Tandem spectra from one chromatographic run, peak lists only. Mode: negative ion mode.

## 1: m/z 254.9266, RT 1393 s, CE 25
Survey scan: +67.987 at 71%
78.9571 (11.19)
186.9398 (100.00)

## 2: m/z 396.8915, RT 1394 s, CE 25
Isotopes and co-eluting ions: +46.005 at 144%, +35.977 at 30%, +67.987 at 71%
97.4768 (78.27)
129.5446 (31.64)
136.6092 (31.05)
146.9226 (100.00)
148.4263 (34.55)
192.9293 (83.69)
196.5600 (29.93)
229.4400 (31.88)

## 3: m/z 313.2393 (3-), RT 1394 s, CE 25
75.0066 (100.00)
114.9347 (73.24)
199.3914 (27.66)
244.8981 (51.61)
248.9733 (50.78)
269.2114 (27.88)
305.6535 (27.32)
313.2385 (98.83)
552.1605 (29.83)
608.3419 (25.44)
641.1005 (26.78)
645.8427 (26.12)
733.9181 (32.13)

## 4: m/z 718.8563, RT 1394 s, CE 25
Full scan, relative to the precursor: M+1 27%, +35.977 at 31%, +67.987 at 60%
152.9384 (42.36)
174.9557 (64.26)
203.1459 (44.31)
219.7695 (35.99)
242.8056 (38.09)
242.9433 (100.00)
310.9306 (40.67)
353.2398 (44.68)
378.8543 (49.66)

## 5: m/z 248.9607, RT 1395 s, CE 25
112.9844 (100.00)

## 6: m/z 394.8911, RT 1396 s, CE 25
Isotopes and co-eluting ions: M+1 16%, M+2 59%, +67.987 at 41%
108.0493 (40.04)
146.9374 (60.64)
164.1302 (39.18)
190.9278 (100.00)
265.0813 (33.72)

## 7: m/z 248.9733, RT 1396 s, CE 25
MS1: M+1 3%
112.9844 (1.18)
248.9732 (100.00)

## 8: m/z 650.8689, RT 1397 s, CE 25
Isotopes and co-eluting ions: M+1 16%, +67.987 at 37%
174.9554 (89.01)
207.0297 (25.93)
242.9430 (100.00)
310.9326 (31.10)

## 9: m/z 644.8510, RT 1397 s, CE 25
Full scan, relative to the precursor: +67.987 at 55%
97.4780 (32.15)
105.8331 (17.05)
191.6743 (22.16)
202.2927 (24.06)
217.3992 (20.14)
218.4584 (17.76)
277.5436 (19.82)
304.9124 (100.00)
528.2260 (19.67)
616.0847 (21.83)

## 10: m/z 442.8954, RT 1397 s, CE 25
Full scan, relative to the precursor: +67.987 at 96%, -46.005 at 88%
97.4768 (100.00)
102.9548 (60.21)
111.5782 (27.44)
158.3304 (30.13)
172.5372 (27.44)
264.3336 (28.83)
402.2221 (29.54)

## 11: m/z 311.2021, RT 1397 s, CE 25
146.9599 (14.76)
174.9553 (100.00)
220.1677 (5.31)
311.1976 (34.38)

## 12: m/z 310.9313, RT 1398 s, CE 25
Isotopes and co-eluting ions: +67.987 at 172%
146.9604 (8.75)
151.9433 (3.55)
174.9553 (100.00)

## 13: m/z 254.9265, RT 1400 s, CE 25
186.9401 (100.00)
220.2050 (8.44)
254.9262 (9.63)

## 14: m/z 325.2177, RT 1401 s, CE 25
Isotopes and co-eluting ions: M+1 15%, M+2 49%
91.9059 (15.33)
97.4784 (46.61)
127.5092 (13.13)
228.6505 (15.04)
325.2170 (100.00)

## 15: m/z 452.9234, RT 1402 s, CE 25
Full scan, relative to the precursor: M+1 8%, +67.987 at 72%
112.9845 (100.00)
120.0565 (18.21)
180.9723 (18.68)
242.2204 (13.61)
248.9082 (16.70)
338.4088 (13.45)
338.8797 (16.44)

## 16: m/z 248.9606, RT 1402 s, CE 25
112.9844 (100.00)

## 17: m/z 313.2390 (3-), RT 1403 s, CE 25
75.0067 (67.43)
85.2167 (35.72)
85.4580 (35.33)
97.4783 (58.69)
105.6301 (33.30)
114.9347 (100.00)
233.8924 (38.26)
244.8961 (70.85)
248.9739 (78.81)
313.2389 (89.65)
345.3214 (38.40)
567.6934 (44.43)

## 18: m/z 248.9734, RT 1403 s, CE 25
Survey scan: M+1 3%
112.9842 (0.84)
248.9732 (100.00)

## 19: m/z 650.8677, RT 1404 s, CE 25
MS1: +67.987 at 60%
87.8627 (30.57)
174.9561 (100.00)
210.0114 (27.61)
234.1928 (25.71)
241.0928 (25.66)
242.9437 (73.10)
495.0780 (32.13)
588.3666 (35.18)

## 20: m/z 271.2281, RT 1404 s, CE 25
84.2521 (16.16)
97.4758 (30.62)
97.4810 (21.58)
117.5888 (14.61)
178.3000 (19.48)
182.8872 (16.39)
271.2284 (100.00)

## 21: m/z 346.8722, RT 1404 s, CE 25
97.4773 (29.83)
248.9734 (100.00)
346.8712 (17.35)

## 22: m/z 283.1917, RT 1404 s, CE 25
265.1803 (38.38)
283.1931 (100.00)

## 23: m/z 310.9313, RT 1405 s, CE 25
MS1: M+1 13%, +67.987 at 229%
99.0426 (4.24)
149.0959 (6.99)
174.9553 (100.00)
175.2036 (4.64)
285.2783 (3.74)
305.7498 (4.41)

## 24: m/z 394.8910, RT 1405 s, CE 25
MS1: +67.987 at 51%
83.1615 (36.25)
97.4785 (66.89)
118.4388 (30.98)
146.9375 (82.18)
190.9278 (100.00)
221.1406 (34.11)
252.4524 (35.03)

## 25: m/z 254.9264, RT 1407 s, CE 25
78.9569 (16.50)
136.0095 (8.02)
186.9400 (100.00)

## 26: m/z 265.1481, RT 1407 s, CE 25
81.8772 (12.34)
81.9481 (11.21)
217.8997 (12.63)
265.1486 (100.00)

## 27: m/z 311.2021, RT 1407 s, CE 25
146.9601 (14.43)
149.0967 (6.04)
174.9554 (100.00)
311.1981 (50.05)

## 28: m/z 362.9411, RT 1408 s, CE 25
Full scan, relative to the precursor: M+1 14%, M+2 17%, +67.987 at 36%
158.9775 (100.00)
194.8347 (25.46)
228.0461 (25.05)
270.1282 (28.78)
355.3675 (29.27)

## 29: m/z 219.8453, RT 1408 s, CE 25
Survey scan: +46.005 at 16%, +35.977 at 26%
79.8876 (10.30)
92.9652 (10.57)
219.8452 (100.00)

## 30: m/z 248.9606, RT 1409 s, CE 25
248.9194 (0.67)
248.9316 (0.50)
248.9733 (100.00)
249.0160 (0.59)
249.0269 (0.72)

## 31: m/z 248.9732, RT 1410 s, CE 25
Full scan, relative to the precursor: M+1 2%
112.9845 (0.99)
248.9732 (100.00)

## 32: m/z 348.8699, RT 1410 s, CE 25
76.2166 (18.87)
87.1630 (19.75)
89.1960 (20.87)
97.4775 (62.74)
103.2901 (23.14)
103.5154 (18.58)
106.8138 (18.64)
118.1737 (22.55)
186.4677 (24.06)
248.9727 (100.00)
348.8701 (24.37)

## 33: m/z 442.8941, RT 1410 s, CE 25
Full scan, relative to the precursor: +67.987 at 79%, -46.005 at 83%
76.8607 (37.94)
97.4775 (100.00)
102.9552 (98.10)
113.2976 (45.53)
127.7403 (41.87)
143.2397 (49.34)
155.0285 (40.53)
261.8701 (45.73)
291.5114 (42.04)

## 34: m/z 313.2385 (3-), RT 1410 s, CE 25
75.0067 (84.23)
75.0516 (27.81)
77.0014 (28.37)
114.9348 (97.07)
143.0543 (29.96)
244.8978 (49.90)
248.9744 (62.16)
313.2390 (100.00)
473.4943 (30.40)

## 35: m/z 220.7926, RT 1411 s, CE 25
157.8589 (28.54)
220.7924 (100.00)

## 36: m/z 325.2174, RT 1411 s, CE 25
96.5151 (24.84)
107.8398 (21.98)
119.7726 (24.87)
134.7952 (25.22)
325.2167 (100.00)

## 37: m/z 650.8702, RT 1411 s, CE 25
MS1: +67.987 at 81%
80.0049 (21.51)
100.1272 (19.79)
112.9848 (26.83)
174.9558 (69.04)
242.9431 (100.00)
264.7918 (19.71)
289.7696 (24.49)
310.9303 (34.99)
576.6365 (24.93)

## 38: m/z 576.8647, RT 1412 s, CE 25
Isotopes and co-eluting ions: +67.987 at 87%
81.7110 (25.56)
97.4805 (51.37)
223.2865 (31.08)
304.9138 (100.00)
555.6437 (35.47)

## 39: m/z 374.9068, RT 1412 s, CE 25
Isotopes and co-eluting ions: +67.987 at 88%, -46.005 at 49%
76.6991 (27.15)
97.4769 (48.17)
102.9550 (100.00)
139.4387 (25.90)
186.4263 (28.56)
201.4920 (29.81)
229.0613 (25.39)

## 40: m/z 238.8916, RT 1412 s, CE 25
102.9555 (63.48)
170.8938 (11.50)
187.1953 (11.80)
238.8913 (100.00)

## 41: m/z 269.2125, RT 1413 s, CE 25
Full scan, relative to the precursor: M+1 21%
268.7408 (10.92)
268.7803 (9.50)
269.1547 (18.59)
269.2123 (100.00)

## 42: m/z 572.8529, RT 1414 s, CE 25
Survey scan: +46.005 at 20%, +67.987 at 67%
242.8211 (86.43)
293.9106 (79.64)
295.9950 (83.59)
523.3640 (89.79)
534.2210 (83.94)
548.4261 (100.00)

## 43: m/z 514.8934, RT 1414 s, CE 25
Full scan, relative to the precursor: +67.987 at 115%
80.2255 (17.03)
92.6081 (18.41)
97.4775 (36.82)
98.5718 (16.58)
104.3787 (19.96)
174.9552 (100.00)
208.3211 (22.81)
242.9432 (62.21)
339.4377 (18.46)
396.5782 (21.42)

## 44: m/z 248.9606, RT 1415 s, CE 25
112.9844 (100.00)

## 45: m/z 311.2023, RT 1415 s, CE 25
79.9747 (4.13)
89.8783 (4.27)
106.0805 (5.06)
108.8755 (4.41)
146.9608 (10.06)
174.9552 (100.00)
311.1986 (34.89)

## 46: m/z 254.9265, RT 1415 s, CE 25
78.9572 (10.99)
186.9397 (100.00)
211.7946 (7.06)

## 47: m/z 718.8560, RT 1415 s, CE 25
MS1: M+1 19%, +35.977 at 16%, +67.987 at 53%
173.8549 (38.28)
174.9556 (79.88)
242.9426 (100.00)
310.9301 (38.40)
315.7266 (42.50)
501.0437 (42.99)

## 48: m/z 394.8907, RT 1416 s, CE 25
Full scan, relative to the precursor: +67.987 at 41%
82.4921 (32.23)
89.7678 (30.83)
91.3138 (36.74)
97.4778 (100.00)
112.3335 (31.71)
146.9377 (77.93)
151.6959 (34.40)
190.9275 (90.38)

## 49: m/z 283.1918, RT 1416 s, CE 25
79.9582 (37.95)
283.1930 (100.00)

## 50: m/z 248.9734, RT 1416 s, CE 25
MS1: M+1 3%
112.9842 (0.96)
248.9732 (100.00)

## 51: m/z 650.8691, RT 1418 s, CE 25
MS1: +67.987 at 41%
115.8830 (15.87)
147.8120 (15.64)
154.0591 (15.55)
174.9554 (100.00)
211.0569 (18.27)
242.9434 (66.31)
310.9312 (39.87)
378.9210 (19.32)
542.6183 (18.98)

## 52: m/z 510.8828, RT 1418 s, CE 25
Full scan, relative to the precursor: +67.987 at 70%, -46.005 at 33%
97.4746 (84.86)
97.4804 (100.00)
102.9548 (96.58)
175.5308 (70.51)
175.7773 (91.65)
184.0679 (76.71)
486.2037 (77.83)

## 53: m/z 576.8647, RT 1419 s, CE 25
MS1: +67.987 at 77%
82.6307 (39.65)
97.4764 (80.18)
163.0234 (39.67)
304.9133 (100.00)
416.5325 (40.28)

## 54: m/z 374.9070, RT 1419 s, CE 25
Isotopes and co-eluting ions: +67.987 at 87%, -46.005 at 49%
102.9553 (100.00)
112.9839 (39.16)
207.0279 (24.63)
238.8806 (43.87)
264.3316 (26.51)
271.1527 (29.93)

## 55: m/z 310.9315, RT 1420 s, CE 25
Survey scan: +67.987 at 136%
116.1106 (3.85)
146.9602 (8.77)
174.9554 (100.00)

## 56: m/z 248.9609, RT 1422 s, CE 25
112.9844 (100.00)

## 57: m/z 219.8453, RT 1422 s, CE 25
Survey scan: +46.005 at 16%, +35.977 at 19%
104.8705 (9.86)
168.0294 (10.48)
219.8453 (100.00)

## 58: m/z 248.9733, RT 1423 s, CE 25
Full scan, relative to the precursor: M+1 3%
112.9844 (0.93)
248.9731 (100.00)

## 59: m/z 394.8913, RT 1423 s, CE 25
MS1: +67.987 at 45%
97.4762 (78.32)
107.6555 (44.46)
110.2492 (42.46)
118.3401 (40.06)
146.9374 (83.94)
172.6855 (41.70)
190.9283 (100.00)
256.5665 (43.02)

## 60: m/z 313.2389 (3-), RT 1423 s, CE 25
75.0068 (65.19)
97.4794 (50.88)
114.9350 (62.70)
127.2197 (23.36)
160.8808 (22.31)
162.3847 (24.35)
197.1311 (25.49)
244.8981 (39.11)
248.9735 (59.08)
280.1959 (24.87)
313.2396 (100.00)
381.4586 (24.62)
399.6024 (23.67)
444.3983 (24.32)

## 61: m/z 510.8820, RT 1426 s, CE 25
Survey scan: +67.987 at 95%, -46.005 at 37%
90.9622 (83.89)
108.9706 (92.14)
110.0290 (88.38)
369.1050 (82.96)
387.4346 (84.47)
482.6919 (100.00)

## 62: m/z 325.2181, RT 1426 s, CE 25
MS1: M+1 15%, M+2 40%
97.4804 (29.47)
134.2063 (19.04)
144.5783 (18.16)
160.0076 (18.91)
257.4729 (18.79)
325.2183 (100.00)

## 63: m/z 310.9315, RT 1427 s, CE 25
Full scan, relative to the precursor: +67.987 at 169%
146.9603 (13.44)
149.0966 (5.27)
174.9553 (100.00)

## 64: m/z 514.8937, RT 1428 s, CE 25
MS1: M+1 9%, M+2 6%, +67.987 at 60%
97.4798 (26.27)
113.6512 (15.20)
116.3338 (14.78)
117.6952 (16.97)
149.2245 (15.09)
174.9551 (100.00)
183.5531 (15.03)
242.9432 (60.06)
291.6485 (14.88)

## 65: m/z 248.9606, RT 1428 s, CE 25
112.9844 (100.00)

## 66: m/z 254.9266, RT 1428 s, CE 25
78.9572 (11.57)
112.9837 (9.05)
186.9399 (100.00)

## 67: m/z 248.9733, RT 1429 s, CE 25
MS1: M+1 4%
112.9844 (1.16)
248.9732 (100.00)

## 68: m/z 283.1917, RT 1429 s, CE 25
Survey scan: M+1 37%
97.4772 (48.73)
283.1916 (100.00)

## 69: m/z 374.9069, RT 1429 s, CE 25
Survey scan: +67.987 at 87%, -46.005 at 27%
86.2238 (33.06)
97.4775 (93.21)
102.9550 (100.00)
156.1714 (29.49)
238.8799 (39.70)
263.3669 (26.64)

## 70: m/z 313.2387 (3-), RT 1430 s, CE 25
75.0068 (50.44)
76.5738 (25.17)
96.6278 (26.29)
97.4780 (73.58)
114.9350 (65.92)
221.3234 (24.55)
232.7373 (24.78)
244.8969 (57.96)
248.9729 (59.13)
255.2339 (33.35)
258.0207 (30.27)
313.2382 (100.00)
904.3459 (31.35)
927.2815 (27.29)

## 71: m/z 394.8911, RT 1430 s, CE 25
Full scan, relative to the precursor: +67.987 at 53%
140.1335 (23.71)
146.9377 (56.15)
189.1044 (24.91)
190.9280 (100.00)
208.2618 (24.30)
247.2189 (27.61)
305.0776 (29.35)

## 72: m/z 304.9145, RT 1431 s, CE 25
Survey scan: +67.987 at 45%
96.5530 (7.44)
97.4776 (8.08)
108.7495 (6.64)
109.9980 (6.93)
146.9601 (23.27)
158.7712 (8.61)
174.9552 (100.00)
215.5244 (6.60)

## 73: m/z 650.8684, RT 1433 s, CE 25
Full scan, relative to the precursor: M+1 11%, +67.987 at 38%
174.9561 (89.06)
201.2563 (27.42)
242.9436 (100.00)
254.2533 (29.39)
310.9322 (59.62)
420.2343 (25.73)

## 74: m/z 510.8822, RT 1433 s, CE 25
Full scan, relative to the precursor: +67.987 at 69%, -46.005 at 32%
102.9554 (100.00)
124.0210 (34.33)
238.9324 (46.44)
297.1222 (36.04)
326.0833 (37.28)
328.8528 (46.53)

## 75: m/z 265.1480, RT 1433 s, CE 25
110.9528 (12.37)
126.1157 (12.24)
153.9458 (15.84)
205.9305 (12.24)
265.1484 (100.00)

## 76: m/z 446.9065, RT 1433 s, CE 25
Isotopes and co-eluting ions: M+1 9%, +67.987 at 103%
79.0093 (7.82)
136.0433 (7.64)
174.9553 (100.00)
220.0621 (8.70)
242.9429 (34.20)
333.2047 (8.23)

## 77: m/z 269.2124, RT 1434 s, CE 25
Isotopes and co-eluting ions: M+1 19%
140.8487 (9.13)
153.9788 (9.37)
193.8362 (11.09)
269.2123 (100.00)

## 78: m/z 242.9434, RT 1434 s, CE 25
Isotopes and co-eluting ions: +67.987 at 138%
102.9575 (3.41)
129.9933 (2.97)
146.9602 (30.13)
174.9554 (100.00)
225.1504 (6.21)

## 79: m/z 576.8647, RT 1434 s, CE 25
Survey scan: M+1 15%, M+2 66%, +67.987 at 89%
304.9135 (100.00)
458.9016 (41.23)

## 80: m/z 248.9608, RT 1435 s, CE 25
112.9843 (100.00)

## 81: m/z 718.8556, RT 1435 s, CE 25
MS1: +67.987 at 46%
174.9547 (61.82)
190.8878 (40.16)
242.9444 (100.00)
249.0110 (33.67)
294.2361 (37.57)
310.9313 (46.29)

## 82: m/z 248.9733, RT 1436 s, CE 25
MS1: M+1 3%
112.9843 (1.17)
248.9732 (100.00)

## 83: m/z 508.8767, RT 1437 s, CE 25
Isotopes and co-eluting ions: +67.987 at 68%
78.6782 (16.39)
86.6781 (13.68)
97.4762 (22.89)
97.4815 (15.91)
136.2054 (13.83)
174.9557 (32.03)
224.6247 (15.72)
270.4840 (14.98)
304.9135 (100.00)

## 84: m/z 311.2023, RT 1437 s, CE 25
77.2631 (4.79)
97.4778 (9.23)
149.0965 (10.87)
174.9554 (100.00)
288.6650 (5.93)
292.5095 (4.51)

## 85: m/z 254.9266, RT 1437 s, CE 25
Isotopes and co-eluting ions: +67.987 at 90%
78.9570 (11.24)
81.0314 (7.30)
112.9842 (6.81)
185.0386 (6.27)
186.9400 (100.00)

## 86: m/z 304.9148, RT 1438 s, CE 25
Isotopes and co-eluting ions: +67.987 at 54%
146.9607 (16.65)
158.0203 (8.07)
174.9552 (100.00)
293.9681 (8.63)

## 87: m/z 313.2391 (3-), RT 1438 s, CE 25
75.0065 (73.10)
78.4772 (22.49)
97.4746 (31.40)
97.4804 (41.09)
108.5545 (22.63)
114.9351 (61.52)
171.9240 (23.88)
214.8579 (26.12)
244.8958 (50.10)
248.9720 (32.30)
260.1191 (30.44)
313.2376 (100.00)
392.4525 (22.69)
605.6452 (26.44)

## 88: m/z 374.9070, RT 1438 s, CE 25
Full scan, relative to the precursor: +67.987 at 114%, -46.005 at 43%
97.4740 (38.23)
97.4796 (75.83)
102.9552 (100.00)
104.4973 (33.57)
133.6376 (36.74)
252.5504 (45.21)
295.7524 (41.58)

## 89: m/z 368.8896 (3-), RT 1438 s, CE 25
91.6785 (21.52)
94.2943 (22.66)
97.4763 (26.83)
136.4852 (17.94)
164.9260 (100.00)
174.9558 (41.77)
183.1571 (23.00)
232.9141 (45.61)
397.9423 (21.04)
474.9651 (25.12)
1081.7941 (22.99)

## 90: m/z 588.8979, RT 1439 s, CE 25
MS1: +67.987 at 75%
97.4777 (92.48)
103.8221 (36.77)
112.9841 (100.00)
149.3116 (37.33)
248.9598 (44.19)

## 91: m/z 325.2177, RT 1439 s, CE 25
244.0858 (17.35)
252.9398 (16.65)
301.0378 (14.45)
302.3188 (16.31)
325.2173 (100.00)

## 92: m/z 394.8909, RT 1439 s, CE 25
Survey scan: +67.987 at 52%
78.9563 (26.81)
103.2139 (28.27)
136.3141 (29.39)
146.9375 (54.54)
190.9287 (100.00)
246.5515 (28.12)

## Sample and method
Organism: Homo sapiens
Mass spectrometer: Thermo Q Exactive Orbitrap
This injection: blank injection
Study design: Targeted lipidomics of RCC4 clear cell renal carcinoma cells comparing STBD1 knockdown with control shRNA cells. The study asks how STBD1 affects lipid composition and lipid droplet metabolism. Runs were acquired in positive and negative ion mode, with pooled QC runs.
Strain: RCC4
Extract: methanol-chloroform lipid extraction
Genotype: control shRNA (shNC)
Medium: DMEM with 10% fetal bovine serum
Material: renal cancer cells
Method: negative ion mode
Title: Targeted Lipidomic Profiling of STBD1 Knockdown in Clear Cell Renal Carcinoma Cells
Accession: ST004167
